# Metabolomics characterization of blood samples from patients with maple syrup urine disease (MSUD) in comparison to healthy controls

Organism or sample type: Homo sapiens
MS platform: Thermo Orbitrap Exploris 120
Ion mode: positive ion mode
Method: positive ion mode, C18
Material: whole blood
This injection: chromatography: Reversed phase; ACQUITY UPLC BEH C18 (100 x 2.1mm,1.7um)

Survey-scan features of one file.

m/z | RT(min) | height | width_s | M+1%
207.9853 | 1.94 | 8.1e5 | 83 | -
145.0494 | 1.95 | 2.6e6 | 107 | -
110.0089 | 1.96 | 7.5e6 | 11 | -
132.0767 | 1.96 | 2.4e6 | 2 | -
127.0390 | 1.96 | 1.7e6 | 110 | -
86.0605 | 1.96 | 8.5e5 | 63 | -
86.9931 | 1.96 | 5.0e6 | 48 | -
100.0246 | 1.96 | 3.0e6 | 19 | -
141.9585 | 1.96 | 2.5e6 | 47 | -
105.0035 | 1.97 | 8.8e6 | 47 | -
82.5375 | 1.97 | 7.5e6 | 6 | -
184.9694 | 1.97 | 1.3e6 | 29 | -
102.0916 | 1.98 | 5.4e6 | 5 | -
159.9690 | 1.98 | 1.2e6 | 46 | -
161.0959 | 1.99 | 4.5e6 | 128 | -
132.0766 | 1.99 | 2.4e6 | 2 | -
107.0010 | 1.99 | 1.6e6 | 47 | -
153.1272 | 1.99 | 1.1e6 | 86 | -
88.0761 | 2.00 | 7.2e6 | 5 | -
163.0388 | 2.00 | 5.2e6 | 311 | -
183.0802 | 2.00 | 4.7e6 | 308 | -
111.1170 | 2.00 | 2.7e6 | 129 | -
127.1118 | 2.00 | 1.6e6 | 127 | -
123.0139 | 2.00 | 1.1e6 | 30 | -
84.0783 | 2.00 | 7.8e5 | 8 | -
82.5376 | 2.01 | 8.3e6 | 4 | -
83.0379 | 2.02 | 1.2e6 | 12 | -
114.0915 | 2.03 | 5.0e6 | 7 | -
177.0241 | 2.04 | 2.5e6 | 34 | -
84.0781 | 2.04 | 7.8e5 | 3 | -
119.0856 | 2.04 | 4.5e6 | 58 | -
132.0767 | 2.04 | 2.8e6 | 9 | -
222.1121 | 2.04 | 2.5e6 | 62 | -
109.1014 | 2.04 | 2.0e6 | 151 | 11
145.0344 | 2.04 | 1.8e6 | 39 | 14
362.1549 | 2.04 | 1.4e6 | 11 | -
225.1311 | 2.04 | 7.8e5 | 37 | -
97.0079 | 2.05 | 8.1e5 | 59 | -
136.0756 | 2.07 | 7.9e5 | 7 | -
159.0136 | 2.07 | 2.6e6 | 31 | -
83.0860 | 2.07 | 2.2e6 | 3 | -
82.0656 | 2.08 | 1.1e7 | 18 | -
73.0653 | 2.08 | 2.9e6 | 22 | -
224.1277 | 2.09 | 5.5e6 | 42 | -
79.0184 | 2.09 | 1.1e6 | 39 | -
182.1034 | 2.09 | 1.1e6 | 31 | -
200.0401 | 2.10 | 1.1e6 | 28 | -
84.0670 | 2.11 | 1.1e6 | 21 | -
102.0916 | 2.11 | 6.1e6 | 4 | -
88.0761 | 2.13 | 6.3e6 | 4 | -
114.0915 | 2.14 | 5.9e6 | 8 | -
70.0131 | 2.14 | 1.0e6 | 41 | -
132.0767 | 2.17 | 1.4e6 | 4 | -
82.0142 | 2.18 | 3.6e6 | 13 | -
83.5363 | 2.20 | 2.7e6 | 9 | -
100.0247 | 2.21 | 6.2e6 | 13 | -
419.1763 | 2.21 | 3.5e6 | 8 | 20
219.1336 | 2.21 | 2.6e6 | 8 | 12
136.0756 | 2.21 | 8.4e5 | 4 | -
94.0454 | 2.22 | 7.5e6 | 7 | -
102.0916 | 2.22 | 6.8e6 | 9 | -
82.0656 | 2.23 | 1.2e7 | 9 | -
110.0089 | 2.24 | 8.0e6 | 8 | -
84.0840 | 2.24 | 1.1e6 | 10 | -
88.0761 | 2.25 | 6.0e6 | 5 | -
94.5457 | 2.25 | 1.1e6 | 3 | -
113.9638 | 2.26 | 1.8e6 | 58 | -
250.0930 | 2.26 | 1.6e6 | 6 | -
95.0495 | 2.26 | 1.4e6 | 2 | -
84.0782 | 2.26 | 9.8e5 | 8 | -
110.0089 | 2.26 | 8.1e6 | 5 | -
100.0247 | 2.26 | 6.7e6 | 3 | -
82.0143 | 2.26 | 4.4e6 | 4 | -
123.0404 | 2.26 | 3.5e6 | 10 | -
136.0756 | 2.26 | 1.0e6 | 12 | -
114.0735 | 2.27 | 8.4e6 | 35 | 5
88.0761 | 2.27 | 6.0e6 | 3 | -
246.1443 | 2.27 | 2.3e6 | 8 | 16
212.1208 | 2.27 | 2.1e6 | 7 | 18
194.1174 | 2.27 | 1.7e6 | 20 | -
84.0672 | 2.28 | 1.2e6 | 8 | -
89.0714 | 2.28 | 9.4e5 | 81 | -
90.5263 | 2.29 | 3.4e6 | 15 | -
295.1282 | 2.29 | 1.6e6 | 7 | 15
114.0915 | 2.30 | 7.3e6 | 8 | -
123.0404 | 2.31 | 4.5e6 | 3 | 5
82.0143 | 2.31 | 4.3e6 | 3 | -
98.5124 | 2.31 | 1.3e6 | 27 | -
94.0455 | 2.32 | 1.3e7 | 5 | -
84.0841 | 2.32 | 9.2e5 | 11 | -
440.9650 | 2.33 | 2.4e6 | 4 | 59
441.2157 | 2.33 | 2.3e6 | 3 | -
587.6181 | 2.33 | 1.5e6 | 3 | 119
114.0915 | 2.35 | 7.8e6 | 3 | -
90.5263 | 2.35 | 3.7e6 | 24 | -
101.0255 | 2.35 | 1.1e6 | 31 | -
272.1596 | 2.35 | 1.1e6 | 4 | 29
94.5458 | 2.36 | 2.0e6 | 11 | -
81.5211 | 2.36 | 1.7e6 | 39 | -
260.1600 | 2.36 | 1.2e6 | 8 | 18
209.1261 | 2.36 | 1.1e6 | 7 | -
83.5364 | 2.37 | 4.8e6 | 10 | -
83.0380 | 2.37 | 4.2e6 | 20 | -
95.0495 | 2.37 | 1.3e6 | 6 | -
381.7211 | 2.37 | 8.7e5 | 6 | -
82.0143 | 2.37 | 4.9e6 | 13 | -
254.8166 | 2.37 | 1.6e6 | 5 | 40
170.0810 | 2.37 | 1.4e6 | 7 | -
102.0222 | 2.38 | 1.3e6 | 38 | -
100.0247 | 2.39 | 7.1e6 | 7 | -
208.6468 | 2.40 | 1.8e6 | 5 | 28
346.5167 | 2.40 | 8.2e5 | 5 | -
85.0289 | 2.40 | 2.0e6 | 7 | -
473.9884 | 2.40 | 1.3e6 | 2 | 31
118.0350 | 2.40 | 1.1e6 | 41 | -
474.2390 | 2.40 | 9.4e5 | 3 | -
318.1659 | 2.41 | 5.1e6 | 3 | 23
386.5549 | 2.42 | 5.0e6 | 3 | 61
355.6764 | 2.42 | 3.7e6 | 3 | 35
203.1389 | 2.42 | 2.2e6 | 7 | 12
370.7291 | 2.42 | 2.1e6 | 3 | 27
579.3297 | 2.42 | 1.4e6 | 2 | 52
359.1028 | 2.42 | 9.6e5 | 5 | -
688.1549 | 2.42 | 8.2e5 | 3 | -
130.1591 | 2.42 | 8.0e5 | 5 | -
490.7121 | 2.43 | 5.4e6 | 3 | 53
121.0649 | 2.43 | 3.5e6 | 39 | -
180.0878 | 2.43 | 1.8e6 | 7 | -
142.0606 | 2.43 | 1.4e6 | 3 | -
295.1808 | 2.43 | 1.2e6 | 3 | -
373.8587 | 2.43 | 1.1e6 | 2 | 40
655.6517 | 2.43 | 9.0e5 | 3 | 146
192.1381 | 2.43 | 8.8e5 | 3 | -
355.5657 | 2.43 | 8.6e5 | 3 | -
376.1706 | 2.43 | 8.3e5 | 4 | -
415.2213 | 2.43 | 8.0e5 | 2 | -
82.0656 | 2.44 | 1.2e7 | 11 | -
86.0969 | 2.44 | 6.6e6 | 32 | 8
237.1230 | 2.44 | 1.4e6 | 3 | -
202.1072 | 2.44 | 1.2e6 | 4 | -
346.1966 | 2.44 | 1.1e6 | 3 | -
387.1882 | 2.44 | 1.0e6 | 3 | -
189.1232 | 2.44 | 8.0e6 | 5 | 9
176.0739 | 2.44 | 4.8e6 | 4 | 8
242.0995 | 2.44 | 2.9e6 | 4 | -
249.1263 | 2.44 | 1.7e6 | 3 | -
343.1970 | 2.44 | 8.7e5 | 4 | -
110.0092 | 2.45 | 7.6e6 | 4 | -
384.1870 | 2.45 | 3.4e6 | 3 | 41
196.0967 | 2.45 | 3.3e6 | 3 | -
233.1495 | 2.45 | 2.9e6 | 4 | 11
136.0756 | 2.45 | 1.5e6 | 3 | -
424.1740 | 2.45 | 9.8e5 | 3 | -
103.1121 | 2.46 | 6.1e6 | 9 | -
224.6311 | 2.46 | 1.4e6 | 3 | -
285.6833 | 2.46 | 8.0e5 | 4 | -
74.0327 | 2.47 | 1.1e6 | 16 | -
319.9451 | 2.47 | 9.8e5 | 3 | -
102.0917 | 2.48 | 7.9e6 | 9 | -
394.1714 | 2.48 | 1.3e6 | 4 | -
312.1911 | 2.48 | 1.0e6 | 3 | -
452.1767 | 2.48 | 8.4e5 | 3 | -
266.4881 | 2.48 | 8.3e5 | 2 | -
103.1120 | 2.48 | 6.3e6 | 3 | -
201.1231 | 2.48 | 2.7e6 | 6 | 14
100.0760 | 2.48 | 2.3e6 | 18 | -
229.1180 | 2.48 | 8.7e5 | 5 | -
360.2119 | 2.49 | 1.3e6 | 3 | -
315.1032 | 2.49 | 9.4e5 | 3 | -
195.1225 | 2.49 | 9.2e5 | 8 | -
212.0915 | 2.50 | 8.2e5 | 4 | -
432.7006 | 2.51 | 6.2e6 | 3 | 45
370.5394 | 2.51 | 6.1e6 | 5 | 57
261.1441 | 2.51 | 3.5e6 | 4 | 11
243.1335 | 2.51 | 2.1e6 | 4 | -
722.9579 | 2.51 | 1.0e6 | 4 | -
317.1812 | 2.51 | 9.1e5 | 4 | -
384.1141 | 2.52 | 2.7e6 | 3 | 19
278.1565 | 2.52 | 2.1e6 | 4 | 25
364.5357 | 2.52 | 1.6e6 | 4 | -
278.4069 | 2.52 | 1.4e6 | 3 | -
555.3063 | 2.52 | 1.3e6 | 5 | 63
252.0722 | 2.52 | 1.1e6 | 3 | -
419.7054 | 2.52 | 5.5e6 | 3 | 46
304.1497 | 2.52 | 1.1e6 | 4 | -
327.9545 | 2.52 | 7.9e5 | 5 | -
231.1699 | 2.53 | 3.3e6 | 4 | -
361.1710 | 2.53 | 2.4e6 | 4 | 17
349.5165 | 2.53 | 1.6e6 | 4 | 43
269.0875 | 2.53 | 8.3e5 | 49 | -
387.5270 | 2.53 | 8.1e5 | 2 | -
110.0089 | 2.54 | 8.9e6 | 3 | -
125.1122 | 2.54 | 3.4e6 | 2 | 10
114.0735 | 2.55 | 8.3e6 | 5 | -
123.0404 | 2.55 | 5.6e6 | 17 | -
83.0860 | 2.55 | 3.1e6 | 11 | -
375.1873 | 2.56 | 1.2e7 | 3 | 34
346.6766 | 2.56 | 4.5e6 | 2 | 27
344.1809 | 2.56 | 1.0e6 | 6 | -
276.1801 | 2.57 | 5.2e6 | 3 | 10
